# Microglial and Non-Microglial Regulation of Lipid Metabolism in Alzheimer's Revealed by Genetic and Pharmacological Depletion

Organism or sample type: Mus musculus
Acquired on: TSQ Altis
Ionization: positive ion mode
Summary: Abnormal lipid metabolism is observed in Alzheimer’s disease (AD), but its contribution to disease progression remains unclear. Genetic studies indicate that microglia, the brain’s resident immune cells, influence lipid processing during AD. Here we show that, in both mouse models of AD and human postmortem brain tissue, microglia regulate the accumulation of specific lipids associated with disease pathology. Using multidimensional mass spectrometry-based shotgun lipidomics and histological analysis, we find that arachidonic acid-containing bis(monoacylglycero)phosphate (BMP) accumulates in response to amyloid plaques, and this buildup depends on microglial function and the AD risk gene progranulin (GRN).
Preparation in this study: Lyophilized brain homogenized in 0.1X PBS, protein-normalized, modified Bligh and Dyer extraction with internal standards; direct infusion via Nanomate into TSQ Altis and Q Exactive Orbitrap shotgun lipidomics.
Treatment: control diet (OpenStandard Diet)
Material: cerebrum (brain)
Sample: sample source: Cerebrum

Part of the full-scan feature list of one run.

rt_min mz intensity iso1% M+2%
0.03 299.1 8.1e5 - -
0.05 440.2 2.5e5 - -
0.05 432.1 1.8e5 - -
0.05 156.0 1.8e5 - -
0.06 184.0 9.8e5 - -
0.06 445.1 6.1e5 - -
0.06 570.3 1.4e5 - -
0.08 431.1 2.3e5 - -
0.08 278.1 1.2e5 - -
0.08 475.0 7.4e4 - -
0.09 577.3 5.2e5 - -
0.09 578.4 5.2e5 - -
0.09 579.4 3.3e5 - -
0.09 581.3 3.1e5 - -
0.09 580.3 2.5e5 - -
0.09 452.2 2.4e5 - -
0.09 582.3 2.3e5 - -
0.09 583.1 2.2e5 - -
0.09 453.1 2.1e5 - -
0.09 583.9 1.7e5 37 -
0.09 266.1 1.0e5 - -
0.09 554.3 8.6e4 - -
0.09 292.2 7.9e4 - -
0.09 346.2 7.5e4 - -
0.09 162.0 5.9e4 - -
0.09 204.1 5.4e4 - -
0.09 586.3 5.3e4 - -
0.11 347.1 5.7e5 - -
0.11 447.1 3.5e5 44 -
0.11 576.3 2.2e5 - -
0.11 336.2 1.5e5 - -
0.11 456.1 7.1e4 - -
0.11 557.0 2.2e4 - -
0.12 357.0 4.9e5 - -
0.12 249.1 4.3e5 - -
0.12 528.3 2.9e5 - -
0.12 545.5 7.5e4 - -
0.14 341.1 6.4e5 - -
0.14 435.2 5.8e5 27 -
0.14 342.1 2.7e5 - -
0.14 434.4 2.5e5 - -
0.14 555.7 2.8e4 - -
0.15 281.1 9.9e5 - -
0.15 277.1 6.9e5 9 -
0.15 282.1 3.8e5 - -
0.15 433.2 1.6e5 - -
0.15 558.2 1.1e5 - -
0.15 276.2 1.0e5 - -
0.15 593.0 8.8e4 - -
0.15 565.9 2.5e4 - -
0.17 184.0 1.4e6 - -
0.17 420.2 1.5e5 - -
0.17 543.4 4.1e4 - -
0.18 462.2 9.4e4 - -
0.18 515.3 9.3e4 - -
0.18 540.1 5.1e4 - -
0.20 415.2 5.7e5 - -
0.20 414.3 4.8e5 - -
0.20 416.2 2.8e5 - -
0.20 383.2 2.6e5 - -
0.20 518.3 1.2e5 - -
0.20 500.2 6.8e4 - -
0.20 456.9 6.4e4 - -
0.20 593.8 4.9e4 - -
0.20 428.0 3.7e4 - -
0.20 489.7 3.6e4 - -
0.20 397.9 3.4e4 - -
0.21 339.2 9.0e5 - -
0.21 524.3 8.0e5 24 -
0.21 309.2 3.4e5 - -
0.21 528.2 1.8e5 - -
0.21 396.4 4.9e4 - -
0.23 366.1 1.3e6 - -
0.23 263.1 1.2e6 12 -
0.23 367.1 8.3e5 - -
0.23 418.3 1.7e5 - -
0.23 468.2 1.1e5 - -
0.23 423.4 1.0e5 - -
0.23 564.6 5.0e4 - -
0.24 532.2 1.8e5 56 -
0.24 432.3 1.1e5 - -
0.24 408.5 7.0e4 - -
0.24 412.3 6.2e4 - -
0.24 490.6 6.2e4 - -
0.24 454.6 4.3e4 - -
0.24 488.7 3.7e4 - -
0.24 536.6 3.4e4 - -
0.24 486.5 1.8e4 - -
0.26 237.0 4.8e5 - -
0.26 546.3 4.4e5 - -
0.26 433.2 3.1e5 - -
0.26 434.2 1.5e5 - -
0.26 160.0 2.8e4 - -
0.27 521.3 2.7e5 - -
0.27 520.2 2.1e5 - -
0.27 424.2 9.1e4 - -
0.27 472.1 5.5e4 - -
0.29 293.1 5.7e5 - -
0.29 297.1 5.0e5 - -
0.29 291.1 3.5e5 - -
0.29 292.1 2.4e5 - -
0.29 473.3 1.6e5 - -
0.29 585.3 9.0e4 56 -
0.29 431.8 6.3e4 - -
0.29 586.4 6.2e4 - -
0.30 329.1 5.2e5 31 -
0.30 438.2 1.7e5 - -
0.30 575.1 4.4e4 - -
0.32 265.1 8.5e5 12 -
0.32 375.1 3.1e5 - -
0.32 439.1 1.7e5 35 -
0.32 489.2 1.0e5 - -
0.32 434.0 7.8e4 - -
0.32 425.9 7.0e4 - -
0.32 498.0 3.2e4 - -
0.32 501.6 3.2e4 - -
0.33 416.2 4.2e5 37 -
0.33 418.3 3.4e5 - -
0.33 589.4 2.3e5 - -
0.33 419.2 2.1e5 - -
0.33 590.1 1.6e5 - -
0.33 501.1 9.2e4 - -
0.33 314.2 6.9e4 - -
0.33 456.2 6.7e4 - -
0.35 379.2 8.3e5 20 22
0.35 470.2 2.2e5 - -
0.35 170.0 2.0e5 - -
0.35 471.3 1.9e5 40 -
0.35 485.3 1.4e5 - -
0.35 538.3 1.3e5 - -
0.35 272.1 1.3e5 - -
0.35 422.3 1.2e5 - -
0.35 378.3 7.4e4 - -
0.35 400.9 6.6e4 - -
0.36 152.0 1.5e5 - -
0.36 408.2 1.2e5 - -
0.36 583.3 7.4e4 - -
0.36 474.2 7.3e4 - -
0.36 216.1 5.6e4 - -
0.36 534.0 5.2e4 - -
0.36 475.1 5.2e4 - -
0.36 570.2 4.8e4 - -
0.38 404.2 5.1e5 - -
0.38 560.3 3.5e5 - -
0.38 225.1 2.9e5 - -
0.38 403.4 2.4e5 - -
0.38 460.2 1.3e5 - -
0.38 566.3 1.1e5 - -
0.38 476.2 1.0e5 - -
0.39 279.1 1.3e6 - -
0.39 442.2 7.4e4 - -
0.39 598.7 3.7e4 - -
0.41 399.2 1.1e6 - -
0.41 184.0 8.4e5 - -
0.41 397.1 5.7e5 38 -
0.41 400.2 5.6e5 - -
0.41 227.0 5.4e5 - -
0.41 482.2 2.7e5 42 -
0.41 553.2 2.0e5 - -
0.41 554.3 1.2e5 - -
0.41 558.1 8.6e4 - -
0.41 588.6 5.0e4 - -
0.42 289.1 1.9e6 18 -
0.42 291.1 1.3e6 18 -
0.42 287.1 9.6e5 - -
0.42 293.1 9.4e5 17 -
0.42 295.1 5.4e5 - -
0.42 288.1 3.2e5 - -
0.42 533.3 2.3e5 - -
0.42 534.3 1.6e5 - -
0.42 588.3 1.5e5 - -
0.42 444.1 9.4e4 - -
0.42 354.1 3.8e4 - -
0.42 414.0 3.6e4 - -
0.44 423.1 1.4e5 - -
0.44 364.1 1.4e5 - -
0.44 486.2 8.6e4 - -
0.44 382.1 8.2e4 - -
0.45 511.2 3.7e5 - -
0.45 449.2 3.6e5 47 -
0.45 276.1 8.7e4 - -
0.45 160.0 7.0e4 - -
0.47 209.0 1.4e6 19 -
0.47 338.0 1.0e6 - -
0.47 457.2 5.1e5 46 -
0.47 459.2 2.4e5 - -
0.47 208.0 1.9e5 - -
0.47 463.2 1.9e5 - -
0.47 460.2 1.6e5 - -
0.47 462.3 1.5e5 - -
0.47 461.3 1.4e5 - -
0.47 336.1 1.0e5 - -
0.47 514.2 9.3e4 46 -
0.47 456.2 7.4e4 - -
0.47 458.6 6.1e4 - -
0.48 239.0 1.4e6 - -
0.48 237.0 8.2e5 15 -
0.48 387.1 3.1e5 - -
0.48 418.2 2.3e5 - -
0.48 236.1 2.2e5 - -
0.48 388.1 1.7e5 - -
